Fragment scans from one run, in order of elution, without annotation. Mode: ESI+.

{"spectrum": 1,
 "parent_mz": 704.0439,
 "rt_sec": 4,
 "msms": [[644.0096, 100], [645.0052, 18]]}

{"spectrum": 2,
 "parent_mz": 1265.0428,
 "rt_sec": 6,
 "msms": [[609.0798, 7], [644.0088, 100], [644.9671, 5], [645.0303, 11], [646.0162, 10], [647.0282, 7], [647.6561, 5], [959.6348, 4], [1026.5254, 7], [1044.0643, 7], [1080.3265, 5], [1081.7037, 5], [1110.5928, 5], [1137.3392, 7], [1172.1499, 9], [1188.9270, 7]]}

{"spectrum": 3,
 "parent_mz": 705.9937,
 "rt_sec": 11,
 "msms": [[644.0120, 100], [645.0151, 20]]}

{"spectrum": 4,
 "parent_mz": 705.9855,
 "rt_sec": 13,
 "msms": [[644.0125, 100], [645.0148, 24], [705.9774, 20]]}

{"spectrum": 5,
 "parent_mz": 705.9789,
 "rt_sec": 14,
 "msms": [[602.0216, 6], [644.0145, 100], [645.0154, 17], [705.9772, 21]]}

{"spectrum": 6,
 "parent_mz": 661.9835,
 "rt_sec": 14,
 "msms": [[80.9461, 6], [250.9261, 5], [300.9269, 8], [332.9050, 5], [336.9402, 5], [430.8591, 6], [444.8215, 5], [496.4252, 8], [504.7785, 4], [510.9859, 4], [521.5433, 5], [589.5631, 5], [593.7683, 6], [601.2674, 5], [622.0283, 12], [623.0035, 10], [659.9860, 100]]}

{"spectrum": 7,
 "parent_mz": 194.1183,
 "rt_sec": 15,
 "msms": [[135.0435, 27], [136.0467, 2], [170.1014, 4], [177.0189, 4], [194.1198, 100]]}

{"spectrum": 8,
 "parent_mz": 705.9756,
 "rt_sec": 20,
 "msms": [[643.9379, 7], [644.0126, 100], [645.0143, 19], [646.0053, 5], [705.9847, 14]]}

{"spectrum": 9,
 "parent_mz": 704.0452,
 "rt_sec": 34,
 "msms": [[643.9189, 4], [644.0096, 100], [645.0118, 17], [646.0191, 7]]}

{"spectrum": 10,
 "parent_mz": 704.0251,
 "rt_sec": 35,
 "msms": [[644.0123, 100], [645.0193, 15]]}

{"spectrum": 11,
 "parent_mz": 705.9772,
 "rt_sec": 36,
 "msms": [[602.0240, 6], [643.9423, 8], [644.0088, 100], [645.0124, 24], [705.9720, 14]]}

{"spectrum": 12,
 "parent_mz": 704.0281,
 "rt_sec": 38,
 "msms": [[644.0099, 100], [645.0204, 17]]}

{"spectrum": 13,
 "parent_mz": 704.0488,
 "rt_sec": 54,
 "msms": [[644.0100, 100], [645.0075, 14], [646.0204, 7]]}

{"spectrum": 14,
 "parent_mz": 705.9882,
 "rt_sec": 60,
 "msms": [[602.0223, 9], [644.0132, 100], [645.0190, 17], [646.0098, 4], [705.9791, 16]]}

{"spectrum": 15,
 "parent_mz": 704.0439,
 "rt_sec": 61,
 "msms": [[84.0812, 6], [644.0141, 100], [645.0115, 16]]}

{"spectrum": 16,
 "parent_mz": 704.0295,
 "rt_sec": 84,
 "msms": [[602.0170, 15], [643.9316, 4], [644.0125, 100], [645.0115, 23]]}

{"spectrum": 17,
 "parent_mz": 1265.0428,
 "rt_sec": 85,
 "msms": [[370.9847, 9], [643.9249, 9], [644.0067, 100], [644.0976, 11], [645.0154, 17], [646.0253, 14], [691.9975, 14], [871.6368, 6], [891.0581, 5], [917.1177, 11], [935.6271, 11], [1033.5543, 8], [1089.5972, 8], [1192.4017, 5]]}

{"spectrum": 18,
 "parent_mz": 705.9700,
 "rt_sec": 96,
 "msms": [[601.9693, 5], [644.0095, 100], [645.0136, 24], [705.9725, 13]]}

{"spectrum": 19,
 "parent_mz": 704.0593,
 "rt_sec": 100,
 "msms": [[574.8788, 4], [622.0223, 6], [643.9304, 6], [644.0104, 100], [645.0119, 13], [646.0266, 5]]}

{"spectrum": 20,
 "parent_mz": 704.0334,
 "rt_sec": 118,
 "msms": [[83.0202, 5], [84.0756, 5], [373.9965, 5], [602.0012, 4], [643.9496, 8], [644.0144, 100], [645.0091, 19]]}

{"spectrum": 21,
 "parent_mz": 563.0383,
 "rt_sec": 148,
 "msms": [[184.9475, 5], [192.0844, 5], [237.9796, 4], [271.0449, 5], [293.0130, 100], [294.0256, 24], [295.0160, 19], [296.0230, 5], [301.1357, 4], [311.0206, 7], [313.0278, 6], [372.2211, 4], [496.9739, 4]]}

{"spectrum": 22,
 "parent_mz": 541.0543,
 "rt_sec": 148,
 "msms": [[155.9847, 5], [156.0114, 41], [157.0111, 11], [226.0770, 4], [271.0329, 100], [272.0433, 19], [273.0241, 7], [313.3127, 7], [370.8362, 6], [388.7166, 8], [396.0534, 7], [404.9601, 8], [421.9923, 10], [444.8775, 5], [445.9297, 5], [462.9598, 5], [467.9404, 5], [471.0114, 6], [518.0501, 5], [539.2476, 6]]}

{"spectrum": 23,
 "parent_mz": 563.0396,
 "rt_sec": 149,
 "msms": [[275.0679, 7], [292.9681, 11], [293.0159, 100], [293.0995, 5], [294.0150, 12], [295.0167, 12], [314.9918, 4], [326.9858, 6], [336.9481, 6], [344.1094, 10], [370.9502, 7], [392.8680, 7], [438.5048, 10], [475.1756, 8], [475.9104, 4], [480.8954, 5], [520.0038, 7], [531.0716, 11]]}

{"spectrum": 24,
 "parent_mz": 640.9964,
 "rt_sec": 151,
 "msms": [[135.0032, 70], [252.8939, 57], [340.9964, 70], [345.0901, 100], [358.9462, 43], [377.9569, 75], [380.8090, 75], [381.8719, 64], [408.9108, 68], [411.9809, 48], [458.9301, 68], [462.9109, 89], [464.8876, 86], [476.9615, 48], [477.9767, 64], [516.8293, 73], [527.7922, 50], [532.8299, 64], [581.0768, 73], [595.9006, 50], [614.8969, 45], [622.8770, 55]]}

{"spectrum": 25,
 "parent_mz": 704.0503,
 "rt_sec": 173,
 "msms": [[300.9640, 4], [398.9885, 4], [596.9123, 5], [604.1436, 5], [643.8950, 6], [643.9457, 11], [644.0132, 100], [644.4899, 4], [645.0145, 27], [702.4995, 5]]}

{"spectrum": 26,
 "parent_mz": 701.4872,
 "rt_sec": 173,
 "msms": [[602.0224, 4], [644.0116, 100], [645.0233, 10], [701.4916, 11]]}

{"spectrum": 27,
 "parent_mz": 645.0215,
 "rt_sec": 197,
 "msms": [[299.0972, 65], [404.8759, 73], [417.8572, 75], [446.9518, 57], [450.8319, 48], [479.8889, 48], [494.7837, 40], [502.7592, 65], [516.0248, 67], [531.1536, 45], [599.9333, 100], [600.7884, 67], [601.0612, 50], [602.8134, 80], [602.8594, 50], [612.9567, 50], [620.9972, 45], [641.5123, 78], [642.0270, 92]]}

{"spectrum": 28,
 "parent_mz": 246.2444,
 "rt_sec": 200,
 "msms": [[84.9613, 4], [89.0704, 4], [102.0922, 9], [115.0732, 4], [124.0866, 4], [153.0946, 3], [156.9943, 4], [173.1266, 4], [186.0838, 5], [191.0219, 5], [212.0843, 6], [219.0206, 6], [221.1510, 5], [226.9502, 4], [228.2364, 5], [229.2323, 6], [238.0955, 6], [246.2456, 100]]}

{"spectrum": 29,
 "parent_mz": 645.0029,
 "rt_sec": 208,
 "msms": [[216.9261, 67], [224.8554, 95], [302.8979, 64], [321.0327, 77], [347.0142, 72], [354.8716, 51], [356.8925, 77], [364.9578, 100], [385.4501, 62], [392.9604, 95], [412.7114, 72], [437.8130, 51], [453.9964, 72], [472.8308, 64], [504.9801, 69], [524.7238, 64], [558.1326, 79], [562.8941, 51], [563.9268, 49], [581.0497, 74], [598.5148, 56], [600.9227, 69]]}

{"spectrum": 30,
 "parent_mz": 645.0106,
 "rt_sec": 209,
 "msms": [[162.9971, 21], [332.9101, 19], [335.9860, 18], [377.9433, 24], [424.8365, 24], [458.9534, 25], [475.8856, 17], [478.8155, 28], [484.8175, 24], [506.9094, 23], [513.0449, 18], [533.9906, 18], [534.9952, 24], [542.8662, 24], [544.9120, 19], [583.9735, 22], [588.3037, 18], [645.0123, 100]]}

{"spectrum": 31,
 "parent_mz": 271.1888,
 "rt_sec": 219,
 "msms": [[195.1441, 6], [210.9041, 5], [212.9640, 4], [220.9510, 5], [255.1665, 13], [255.2015, 9], [271.1888, 100]]}

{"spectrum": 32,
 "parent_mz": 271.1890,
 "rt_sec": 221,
 "msms": [[95.0847, 15], [196.1462, 13], [212.8717, 6], [253.1614, 8], [271.1892, 100]]}

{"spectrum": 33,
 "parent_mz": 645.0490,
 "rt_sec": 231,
 "msms": [[300.9219, 45], [332.9364, 45], [451.1329, 64], [460.8080, 51], [487.2664, 43], [500.7797, 47], [514.0972, 51], [518.9130, 38], [525.8705, 32], [544.8293, 59], [552.2655, 42], [552.9900, 49], [559.9603, 47], [562.9480, 53], [574.9855, 45], [600.0140, 100], [606.0056, 47], [616.8721, 66], [620.9288, 47]]}

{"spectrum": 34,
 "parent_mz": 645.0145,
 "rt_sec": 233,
 "msms": [[113.0941, 25], [143.0538, 32], [328.9900, 29], [428.2071, 28], [430.8772, 13], [461.2071, 15], [497.8299, 27], [498.8601, 16], [528.8240, 23], [546.9018, 25], [577.7492, 17], [587.1737, 14], [588.9297, 24], [598.9816, 14], [599.9712, 22], [606.7639, 16], [616.7889, 19], [617.8398, 15], [619.0378, 23], [625.9924, 16], [640.0102, 16], [645.0190, 100]]}

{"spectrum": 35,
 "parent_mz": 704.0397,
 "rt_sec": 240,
 "msms": [[149.0192, 6], [308.9372, 5], [317.2180, 9], [328.8743, 6], [502.1523, 7], [510.8586, 8], [522.9427, 7], [537.8770, 11], [538.7006, 6], [539.1305, 6], [560.7800, 6], [566.9475, 5], [581.0043, 8], [582.9765, 8], [594.8700, 5], [632.8994, 8], [644.0150, 100], [644.6974, 6], [645.0181, 12], [656.9029, 9], [680.0023, 6], [684.5358, 8]]}

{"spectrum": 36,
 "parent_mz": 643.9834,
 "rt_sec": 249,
 "msms": [[82.9449, 68], [168.9332, 34], [178.8917, 74], [365.8611, 40], [370.8011, 53], [399.8426, 100], [424.2809, 53], [434.7731, 60], [472.7678, 55], [481.8975, 66], [484.7075, 45], [490.9261, 64], [523.0903, 60], [534.1406, 36], [543.9093, 62], [550.6876, 87], [564.9625, 47], [581.9982, 81], [598.9886, 74], [602.9686, 47], [605.0328, 62]]}

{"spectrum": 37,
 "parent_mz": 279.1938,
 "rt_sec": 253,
 "msms": [[90.9757, 9], [162.0528, 8], [174.8986, 11], [196.9962, 5], [279.1955, 100]]}

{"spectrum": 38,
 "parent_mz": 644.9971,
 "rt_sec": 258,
 "msms": [[96.9207, 52], [279.1604, 61], [305.8527, 52], [387.2301, 63], [392.7935, 54], [393.1367, 37], [426.7819, 52], [440.7993, 65], [453.2732, 59], [496.8801, 94], [506.9616, 39], [509.8024, 80], [526.8084, 100], [531.0229, 65], [536.7032, 54], [541.0776, 41], [543.0165, 80], [564.6691, 63], [572.9106, 43], [615.0747, 70], [620.5945, 76], [644.9924, 94]]}

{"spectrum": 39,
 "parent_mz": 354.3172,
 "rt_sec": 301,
 "msms": [[77.0039, 6], [99.0599, 6], [100.0794, 7], [113.0780, 6], [121.0683, 10], [128.1467, 7], [131.0930, 12], [135.0813, 9], [142.1622, 13], [143.9465, 7], [151.1151, 7], [195.2128, 7], [219.1685, 7], [265.8793, 7], [295.2840, 13], [313.2989, 24], [314.2977, 8], [329.2766, 7], [331.3047, 100], [332.3036, 11], [333.2956, 12], [354.3219, 30]]}

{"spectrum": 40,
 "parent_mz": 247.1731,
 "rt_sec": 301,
 "msms": [[124.0864, 100], [165.0493, 5], [176.1250, 10], [189.1153, 14], [190.1180, 14], [194.1059, 18], [203.1406, 11], [212.1003, 7], [212.1458, 16]]}

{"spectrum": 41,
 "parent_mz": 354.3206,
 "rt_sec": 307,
 "msms": [[75.0231, 20], [77.0044, 19], [95.0138, 15], [99.0601, 15], [113.0829, 21], [131.0861, 13], [136.1196, 9], [147.0776, 14], [153.0909, 8], [179.1800, 8], [206.9283, 8], [253.3032, 9], [279.2380, 9], [295.2657, 8], [299.6838, 9], [313.2954, 24], [314.2905, 30], [329.2936, 9], [331.3073, 100], [332.3017, 43], [349.3168, 15], [354.3174, 43]]}

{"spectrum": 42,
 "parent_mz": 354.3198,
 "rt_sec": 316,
 "msms": [[85.0976, 12], [86.0512, 12], [90.9754, 20], [93.0315, 10], [95.0145, 12], [113.0764, 10], [129.0730, 12], [131.0922, 14], [139.1462, 12], [147.0858, 16], [148.0838, 11], [149.1047, 11], [182.8860, 10], [185.0456, 15], [195.1424, 13], [295.2849, 13], [313.2923, 35], [314.2829, 27], [331.3066, 100], [332.3086, 34], [333.2950, 11], [354.3227, 15]]}

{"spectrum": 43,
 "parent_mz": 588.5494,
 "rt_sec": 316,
 "msms": [[129.9877, 31], [222.9155, 47], [227.9886, 38], [267.8993, 36], [273.9549, 38], [336.8193, 27], [451.3286, 28], [452.9445, 41], [456.3075, 51], [476.6946, 43], [503.7494, 31], [512.9610, 22], [525.9944, 27], [527.9299, 46], [528.6369, 43], [543.0446, 35], [549.3451, 26], [558.0148, 31], [586.0551, 59], [588.5438, 100]]}

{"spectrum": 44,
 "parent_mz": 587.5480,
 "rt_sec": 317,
 "msms": [[80.9485, 8], [207.1163, 12], [278.9328, 11], [302.7987, 8], [316.8087, 9], [377.7743, 11], [424.3009, 8], [436.9098, 9], [467.8001, 7], [516.4980, 8], [519.3760, 8], [560.0219, 7], [582.7849, 5], [584.1923, 5], [585.3887, 5], [586.0397, 13], [587.5531, 100]]}

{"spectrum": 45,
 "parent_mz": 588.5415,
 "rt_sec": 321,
 "msms": [[181.0837, 45], [284.9315, 64], [286.8375, 67], [287.0797, 100], [361.1292, 64], [371.8297, 67], [402.7577, 43], [403.2999, 48], [426.1972, 52], [455.9673, 95], [459.2276, 98], [527.7101, 62], [556.4772, 43], [558.0147, 95], [584.6308, 60], [585.4592, 83], [586.0045, 62], [586.6887, 55], [586.7319, 55]]}

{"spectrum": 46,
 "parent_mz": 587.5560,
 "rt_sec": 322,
 "msms": [[129.0759, 8], [178.1219, 11], [183.1401, 8], [216.9270, 8], [245.0254, 9], [296.1734, 7], [300.1534, 7], [325.9141, 9], [345.1578, 8], [373.2310, 8], [444.6884, 6], [524.3830, 10], [532.9479, 6], [542.3112, 10], [546.4313, 7], [555.4416, 8], [558.9830, 6], [568.1415, 10], [584.4266, 6], [585.4041, 9], [585.5135, 8], [587.5505, 100]]}

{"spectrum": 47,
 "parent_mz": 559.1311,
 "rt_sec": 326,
 "msms": [[186.9718, 5], [223.0686, 3], [223.1124, 4], [225.0458, 3], [244.9883, 4], [288.1111, 3], [299.0587, 3], [302.2077, 3], [340.7614, 4], [344.7732, 3], [357.0821, 3], [358.7725, 4], [367.0563, 3], [373.1056, 3], [375.1264, 3], [380.9878, 5], [409.2900, 4], [555.9840, 3], [556.2781, 3], [556.8952, 3], [557.3183, 6], [559.1326, 100]]}

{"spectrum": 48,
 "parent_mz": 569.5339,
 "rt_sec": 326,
 "msms": [[85.0955, 6], [137.0565, 5], [282.2999, 5], [283.2793, 4], [299.2373, 5], [300.3130, 6], [310.3098, 7], [311.3166, 4], [315.1837, 3], [317.2507, 8], [371.1801, 5], [396.9684, 4], [415.1191, 4], [442.7025, 5], [445.1726, 4], [451.2488, 4], [473.0704, 4], [480.7390, 5], [552.5251, 4], [557.6500, 7], [566.5468, 6], [569.5316, 100]]}

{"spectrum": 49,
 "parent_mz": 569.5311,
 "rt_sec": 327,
 "msms": [[184.8944, 3], [196.0299, 2], [247.1171, 3], [282.3040, 3], [283.2864, 3], [284.2977, 3], [284.8314, 2], [288.9254, 3], [311.3199, 5], [369.0029, 2], [369.2459, 2], [378.2663, 3], [378.7825, 3], [401.1264, 3], [410.2226, 3], [493.3222, 3], [497.9345, 2], [526.4060, 3], [531.3067, 4], [551.5308, 3], [566.5707, 12], [569.5360, 100]]}

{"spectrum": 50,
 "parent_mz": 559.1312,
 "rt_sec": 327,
 "msms": [[132.9876, 4], [177.0899, 8], [223.9133, 6], [235.1714, 8], [280.1920, 5], [286.0065, 8], [301.2192, 25], [304.9933, 5], [314.1709, 5], [323.1482, 6], [342.7786, 7], [342.8837, 5], [342.9081, 5], [357.0742, 17], [358.1899, 6], [371.1106, 7], [373.1042, 6], [442.7060, 5], [515.3325, 5], [556.3799, 8], [557.5053, 5], [559.1310, 100]]}

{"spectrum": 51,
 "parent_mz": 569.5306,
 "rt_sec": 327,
 "msms": [[83.0848, 5], [119.0096, 5], [281.1012, 7], [282.2836, 5], [283.2840, 16], [283.3114, 8], [285.2979, 5], [310.3162, 8], [311.3290, 7], [312.3137, 6], [313.3342, 7], [313.7682, 7], [316.1653, 6], [317.2445, 5], [331.1837, 5], [333.9098, 7], [353.2681, 6], [491.2671, 6], [552.5314, 7], [566.5706, 17], [567.6188, 9], [569.5352, 100]]}

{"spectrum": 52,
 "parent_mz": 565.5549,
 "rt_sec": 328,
 "msms": [[80.9481, 26], [184.8867, 28], [190.9065, 18], [231.9353, 27], [243.9463, 17], [246.8530, 16], [281.3117, 24], [282.2789, 70], [294.8106, 21], [299.3036, 19], [301.3173, 21], [302.9024, 16], [309.3264, 100], [310.3144, 22], [310.3508, 22], [311.3099, 73], [327.3307, 37], [329.1493, 27], [401.1353, 17], [468.7615, 17], [532.6170, 17], [542.1193, 19]]}

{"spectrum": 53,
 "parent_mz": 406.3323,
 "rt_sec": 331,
 "msms": [[80.9456, 10], [163.9139, 11], [165.1708, 11], [223.0699, 10], [283.1260, 7], [332.7690, 10], [348.9306, 9], [360.2910, 12], [360.3193, 26], [361.1133, 11], [361.3197, 10], [373.2980, 9], [375.8849, 7], [380.7128, 9], [381.0037, 5], [381.2489, 7], [389.3257, 7], [404.2043, 9], [404.2483, 8], [404.3120, 9], [406.3357, 100]]}

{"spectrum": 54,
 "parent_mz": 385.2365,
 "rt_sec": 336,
 "msms": [[80.9439, 6], [83.0835, 10], [121.0622, 13], [128.9508, 5], [190.9486, 12], [192.8755, 6], [287.8073, 7], [315.1867, 6], [339.3430, 9], [354.9098, 11], [356.8109, 6], [383.3090, 8], [385.2385, 100]]}

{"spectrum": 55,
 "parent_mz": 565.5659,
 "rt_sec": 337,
 "msms": [[185.8851, 10], [209.0782, 13], [247.9304, 11], [281.2948, 20], [282.2818, 65], [283.2846, 14], [284.2916, 10], [299.3072, 48], [300.3096, 33], [309.3143, 13], [310.3128, 100], [317.2574, 9], [320.9531, 10], [327.3381, 20], [328.3391, 31], [361.1598, 14], [384.7364, 13], [395.0074, 12], [476.9492, 10], [495.1233, 12], [562.5571, 10], [563.1687, 10]]}

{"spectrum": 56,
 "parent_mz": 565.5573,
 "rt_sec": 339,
 "msms": [[90.9791, 16], [139.0063, 14], [184.8859, 22], [208.9579, 17], [249.1373, 13], [281.2901, 27], [282.2801, 76], [283.2840, 19], [286.8902, 13], [299.3112, 100], [300.3155, 13], [301.2219, 13], [309.3284, 21], [310.3143, 83], [311.3087, 15], [327.3409, 64], [424.3199, 17], [503.7547, 13], [525.4096, 21], [562.4657, 15], [563.2987, 14], [563.3579, 28]]}

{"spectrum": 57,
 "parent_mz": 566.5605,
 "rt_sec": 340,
 "msms": [[82.9489, 16], [254.8500, 17], [259.0042, 13], [281.2979, 48], [282.2821, 67], [283.2856, 39], [285.8134, 12], [299.3004, 24], [300.3217, 13], [309.3267, 30], [310.3098, 100], [312.3173, 12], [327.3433, 37], [328.3419, 18], [331.3020, 12], [362.9435, 14], [379.7830, 22], [487.1437, 12], [525.9012, 21], [527.4125, 14], [531.4481, 15], [564.3757, 12]]}

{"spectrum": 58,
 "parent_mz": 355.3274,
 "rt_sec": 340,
 "msms": [[75.0295, 9], [77.0022, 8], [82.9452, 7], [99.0647, 12], [101.0409, 10], [113.0838, 11], [114.0257, 10], [117.0703, 7], [132.0842, 8], [140.0895, 9], [145.1033, 8], [163.1265, 12], [251.2760, 8], [289.2580, 10], [299.1930, 10], [313.2976, 82], [314.2988, 18], [331.3056, 100], [332.3064, 35], [333.3064, 24], [351.3165, 10], [353.2611, 7]]}

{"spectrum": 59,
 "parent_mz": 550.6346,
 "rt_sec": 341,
 "msms": [[261.9035, 4], [265.0540, 3], [274.2600, 5], [298.3428, 3], [302.8038, 5], [329.8208, 3], [368.8546, 3], [395.8593, 3], [421.1814, 3], [482.9079, 4], [487.0531, 3], [502.7567, 2], [505.3242, 5], [507.0335, 2], [534.2159, 4], [547.3592, 4], [547.4334, 4], [548.0981, 4], [550.6311, 100]]}

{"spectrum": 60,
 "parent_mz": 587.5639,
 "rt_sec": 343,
 "msms": [[196.8506, 28], [199.9853, 25], [235.0968, 33], [258.1815, 28], [267.9708, 22], [299.1384, 49], [307.9084, 34], [335.2206, 40], [372.8244, 28], [380.3515, 28], [389.1969, 33], [467.7081, 27], [498.8262, 29], [507.3573, 22], [507.9650, 39], [520.2538, 25], [539.3876, 24], [563.0270, 32], [585.0954, 28], [585.3793, 43], [585.5754, 33], [586.0530, 100]]}

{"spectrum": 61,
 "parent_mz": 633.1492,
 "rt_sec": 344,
 "msms": [[223.0617, 9], [225.0569, 7], [226.9586, 3], [247.1664, 3], [256.2640, 3], [287.0070, 3], [293.1981, 3], [307.8499, 3], [324.2606, 3], [352.1548, 3], [356.0669, 5], [357.0684, 8], [358.0696, 4], [361.0283, 3], [373.0989, 11], [374.1140, 4], [401.0306, 3], [445.1253, 3], [447.1262, 5], [543.0959, 3], [631.4768, 3], [633.1514, 100]]}

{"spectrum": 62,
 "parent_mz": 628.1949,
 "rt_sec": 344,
 "msms": [[207.0329, 27], [223.0642, 99], [224.0716, 15], [225.0452, 36], [266.9975, 28], [281.0517, 42], [285.0028, 19], [297.0820, 26], [299.0607, 27], [300.0609, 12], [341.0164, 18], [342.0179, 17], [355.0694, 100], [356.0648, 36], [357.0714, 32], [371.1061, 81], [372.1037, 31], [373.1014, 48], [431.0857, 24], [445.1199, 24], [446.1173, 19], [625.0300, 41]]}

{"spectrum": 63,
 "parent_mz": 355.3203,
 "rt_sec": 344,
 "msms": [[75.0234, 11], [99.0402, 11], [99.0650, 10], [101.0454, 14], [113.0779, 20], [128.0912, 9], [131.0862, 24], [147.0858, 9], [167.9367, 11], [193.0851, 11], [285.2563, 16], [286.9942, 12], [295.2875, 10], [301.2476, 9], [311.2167, 9], [313.2973, 22], [314.2953, 21], [331.2706, 11], [331.3030, 100], [332.3152, 14], [333.9669, 10], [349.3146, 13]]}

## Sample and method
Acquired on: maXis
Sample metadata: run type: blank
Data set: DrugMetabolism
MassIVE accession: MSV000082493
